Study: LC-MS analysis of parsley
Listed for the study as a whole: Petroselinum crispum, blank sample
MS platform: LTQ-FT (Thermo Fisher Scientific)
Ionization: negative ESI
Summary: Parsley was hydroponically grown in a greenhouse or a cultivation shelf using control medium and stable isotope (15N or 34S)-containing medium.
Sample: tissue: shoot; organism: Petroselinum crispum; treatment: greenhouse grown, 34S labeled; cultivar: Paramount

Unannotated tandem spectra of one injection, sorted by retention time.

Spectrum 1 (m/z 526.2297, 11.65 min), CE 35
over 33%: 355.1885	451.9500	489.8482. 8 to 33%: 303.2284	351.1686	356.0562	356.9441	377.7904	379.0467	393.9602	441.4099	452.7787	507.8217. up to 8%: 174.9787	274.2477	281.9238	337.2918	342.1740	346.3718	353.3275	361.7631	380.8809	393.0737	414.1803	420.0278	423.9290	442.1014.

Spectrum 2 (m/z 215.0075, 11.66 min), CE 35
over 33%: 131.0592. 8 to 33%: 140.0258	153.0291.

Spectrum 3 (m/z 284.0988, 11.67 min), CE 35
over 33%: 182.0544	269.0701. 8 to 33%: 135.9275	185.2202	185.8603	193.9518	222.9601	242.1212. up to 8%: 104.1029	221.0848	246.1703.

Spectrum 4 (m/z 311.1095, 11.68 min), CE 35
over 33%: 131.1074	161.0547	236.9698	239.2244	268.1761	292.9896. 8 to 33%: 179.1456	251.0979	267.2917	270.9942.

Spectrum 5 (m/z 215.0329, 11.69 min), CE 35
over 33%: 131.0291	139.9541	152.9351. up to 8%: 78.9743	141.1625	154.0430	170.9216.

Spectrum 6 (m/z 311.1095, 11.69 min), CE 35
over 33%: 293.0263. 8 to 33%: 214.0177	238.1300	240.0869	266.1039	268.0347	292.2579.

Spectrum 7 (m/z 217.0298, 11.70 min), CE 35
over 33%: 131.0228	133.0203	198.2146. 8 to 33%: 97.0298	98.8865	135.0679	173.9942	181.1930	199.1405. up to 8%: 126.9057	143.1327	153.9516	169.8484	188.2220	189.0165.

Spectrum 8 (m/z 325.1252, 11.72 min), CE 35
over 33%: 193.1080	265.0172. up to 8%: 113.0730	131.0818	145.1598	175.0204	247.0065	250.9902	307.0964.

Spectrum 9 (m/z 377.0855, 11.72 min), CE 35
over 33%: 341.1139.

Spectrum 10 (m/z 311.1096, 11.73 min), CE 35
over 33%: 237.0941. 8 to 33%: 135.0057	161.1068	207.8280	239.0056	264.8529	293.1866. up to 8%: 162.8269	170.0256	171.0002	179.1832	184.0190	268.9605.

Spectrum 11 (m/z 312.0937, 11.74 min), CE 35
over 33%: 173.0117	219.1274	238.1815	284.1836	294.3219	297.0343. 8 to 33%: 240.9594.

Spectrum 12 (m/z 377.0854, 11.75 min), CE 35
over 33%: 341.2263.

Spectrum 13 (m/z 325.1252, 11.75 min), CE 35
over 33%: 193.1472	265.1685. 8 to 33%: 130.9706	247.0304. up to 8%: 145.0880	307.2451.

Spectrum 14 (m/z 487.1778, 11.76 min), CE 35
over 33%: 145.0882	341.1931. up to 8%: 303.2012	402.8958.

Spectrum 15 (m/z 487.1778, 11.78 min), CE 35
over 33%: 145.0431	341.1675.

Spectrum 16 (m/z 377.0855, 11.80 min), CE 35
over 33%: 341.1219.

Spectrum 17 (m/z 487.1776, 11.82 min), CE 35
over 33%: 145.0036	341.1987.

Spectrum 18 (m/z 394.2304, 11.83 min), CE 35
over 33%: 145.0620. up to 8%: 126.9139.

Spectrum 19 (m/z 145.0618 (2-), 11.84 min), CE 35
over 33%: 126.9716. 8 to 33%: 127.9837. up to 8%: 108.9790.

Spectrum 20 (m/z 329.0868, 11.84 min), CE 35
over 33%: 145.0956. 8 to 33%: 127.0200.

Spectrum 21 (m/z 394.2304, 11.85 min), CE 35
over 33%: 145.0516. up to 8%: 127.0005.

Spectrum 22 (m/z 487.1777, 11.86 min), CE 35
over 33%: 145.0767	341.1504	342.0743. 8 to 33%: 146.0586. up to 8%: 178.9299.

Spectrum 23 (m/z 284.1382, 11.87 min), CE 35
over 33%: 145.0768. 8 to 33%: 182.2176	268.8791. up to 8%: 98.9454	122.1240	146.1132	194.1364	242.0895.

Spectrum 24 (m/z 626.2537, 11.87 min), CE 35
over 33%: 284.1022	552.9742.

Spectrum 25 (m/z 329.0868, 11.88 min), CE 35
over 33%: 144.9795. 8 to 33%: 127.0875.

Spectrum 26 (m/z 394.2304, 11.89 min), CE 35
over 33%: 145.0360. up to 8%: 127.0428.

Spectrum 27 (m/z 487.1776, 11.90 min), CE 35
over 33%: 145.1276	341.1078	342.0901. 8 to 33%: 146.0282. up to 8%: 179.0453.

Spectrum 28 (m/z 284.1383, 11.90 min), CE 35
over 33%: 144.9994	182.1815. 8 to 33%: 269.0929. up to 8%: 132.0794	143.1258	146.1887	183.0574	192.0674	256.1464.

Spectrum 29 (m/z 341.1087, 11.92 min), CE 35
over 33%: 178.9260. 8 to 33%: 113.0090	118.9794	143.0226	161.0233. up to 8%: 101.1012	125.0258	130.8566	280.7883.

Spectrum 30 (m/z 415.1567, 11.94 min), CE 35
over 33%: 268.9661. 8 to 33%: 179.2129	251.1904.

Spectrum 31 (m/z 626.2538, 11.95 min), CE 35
over 33%: 424.9240	608.6776. 8 to 33%: 442.7203.

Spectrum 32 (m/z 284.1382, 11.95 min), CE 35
over 33%: 145.0735	182.0235. 8 to 33%: 145.9945	164.1548	256.2788	266.3230	269.1527. up to 8%: 126.8927	127.9590	256.9920.

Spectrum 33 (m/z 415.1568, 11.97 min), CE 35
over 33%: 268.9959.

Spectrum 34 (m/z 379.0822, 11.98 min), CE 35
over 33%: 341.1984. 8 to 33%: 343.1060.

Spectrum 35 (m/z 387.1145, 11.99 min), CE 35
over 33%: 215.1788	351.1117	369.2021. 8 to 33%: 179.0665	203.0536	251.0246	341.0374.

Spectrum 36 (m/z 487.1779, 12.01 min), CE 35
over 33%: 145.1766	146.1107	341.1957	342.1334. 8 to 33%: 470.1657. up to 8%: 180.2133	211.9284	468.9035.

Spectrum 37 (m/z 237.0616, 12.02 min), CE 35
over 33%: 86.8891. 8 to 33%: 128.9459	219.0103.

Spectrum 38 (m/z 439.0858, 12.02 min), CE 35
over 33%: 179.1579	250.8213	421.3477. 8 to 33%: 349.0147.

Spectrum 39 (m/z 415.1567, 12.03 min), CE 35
over 33%: 253.2561	269.0564.

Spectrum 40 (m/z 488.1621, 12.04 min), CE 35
over 33%: 145.1105	146.0702	340.9864	342.1528. 8 to 33%: 179.0537. up to 8%: 221.2621	237.0336	304.2618	337.9903	352.1075.
